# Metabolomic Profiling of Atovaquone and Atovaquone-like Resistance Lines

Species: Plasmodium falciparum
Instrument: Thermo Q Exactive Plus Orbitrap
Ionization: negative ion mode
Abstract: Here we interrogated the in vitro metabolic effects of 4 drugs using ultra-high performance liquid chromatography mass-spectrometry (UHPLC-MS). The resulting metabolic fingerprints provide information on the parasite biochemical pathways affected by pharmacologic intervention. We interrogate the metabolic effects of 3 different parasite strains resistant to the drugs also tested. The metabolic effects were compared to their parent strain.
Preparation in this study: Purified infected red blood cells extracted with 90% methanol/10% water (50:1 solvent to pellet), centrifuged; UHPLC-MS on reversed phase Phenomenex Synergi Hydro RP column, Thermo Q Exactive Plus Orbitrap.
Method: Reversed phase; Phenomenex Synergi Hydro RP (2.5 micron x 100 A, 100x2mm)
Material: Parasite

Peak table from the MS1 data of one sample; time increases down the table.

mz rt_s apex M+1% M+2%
239.093 917 5.4e4 - -
369.240 917 5.0e4 - -
288.145 918 1.0e5 - -
160.098 918 2.1e5 - -
286.130 918 6.2e4 - -
487.302 918 4.8e4 - -
334.224 919 1.1e5 - -
320.208 919 4.7e4 - -
157.051 919 2.7e5 - -
265.140 919 1.4e5 - -
210.090 919 1.0e5 - -
142.095 919 4.6e4 - -
199.061 920 7.6e4 - -
113.061 920 4.8e4 - -
179.035 920 4.8e4 - -
284.187 920 4.6e4 - -
267.138 920 4.5e4 - -
258.098 921 5.0e4 - -
164.035 921 7.2e4 - -
411.396 922 1.5e5 - -
258.171 922 1.2e5 - -
202.145 922 7.8e4 - -
415.354 923 2.1e5 23 -
296.223 923 1.5e5 19 -
200.093 923 1.5e5 - -
214.109 923 1.5e5 - -
391.310 923 7.4e4 - -
236.093 923 6.8e4 - -
238.108 923 6.5e4 - -
253.069 923 6.1e4 - -
412.399 924 5.1e4 - -
125.097 924 1.2e5 - -
197.082 925 9.5e4 - -
297.218 925 9.0e4 - -
128.072 925 8.1e4 - -
185.101 925 6.0e4 - -
272.187 927 9.7e4 - -
248.142 927 6.1e4 - -
266.212 927 1.6e5 21 -
212.093 928 2.0e5 - -
222.150 928 2.0e5 16 -
169.098 928 1.2e5 - -
275.150 928 8.7e4 - -
337.286 928 8.0e4 - -
140.108 928 7.0e4 - -
151.088 928 4.4e4 - -
305.023 928 1.6e5 - -
221.139 928 1.2e5 - -
368.242 928 7.6e4 - -
517.422 928 7.1e4 - -
225.133 928 6.3e4 - -
392.264 929 2.2e5 15 -
276.182 929 2.1e5 16 -
515.406 929 1.3e5 30 -
391.267 929 1.0e5 - -
448.364 929 5.4e4 - -
288.218 930 1.7e5 - -
216.124 930 1.3e5 - -
326.158 930 1.1e5 - -
173.118 930 9.5e4 - -
231.124 930 6.1e4 - -
241.085 930 4.8e4 - -
228.197 930 2.9e5 - -
314.234 930 2.9e5 17 -
301.250 930 2.8e5 15 -
298.239 930 2.0e5 16 -
348.256 930 1.6e5 18 -
203.129 930 1.5e5 - -
276.199 930 1.5e5 - -
256.155 930 1.0e5 - -
255.171 930 8.6e4 - -
284.150 930 7.9e4 - -
185.129 930 7.4e4 - -
173.129 930 7.2e4 - -
216.160 930 6.8e4 - -
233.155 930 6.3e4 - -
164.072 930 5.2e4 - -
188.129 930 4.7e4 - -
271.203 933 8.7e4 17 -
313.213 935 8.3e4 16 -
318.246 935 9.5e4 18 -
397.307 937 1.4e5 25 -
254.176 937 4.7e4 - -
315.229 939 5.0e4 17 -
362.291 939 6.9e4 - -
260.187 942 2.2e5 14 -
254.140 942 1.3e5 15 -
272.187 942 1.0e5 18 -
285.182 942 8.6e4 13 -
483.344 942 7.5e4 29 -
345.240 943 6.8e4 - -
270.171 944 9.0e4 16 -
301.177 944 6.4e4 - -
369.276 944 4.4e4 29 -
383.292 946 1.4e5 22 -
250.181 947 4.5e4 - -
296.186 948 1.6e5 15 -
443.349 948 8.4e4 25 -
356.208 948 6.4e4 18 -
250.218 948 5.2e4 18 -
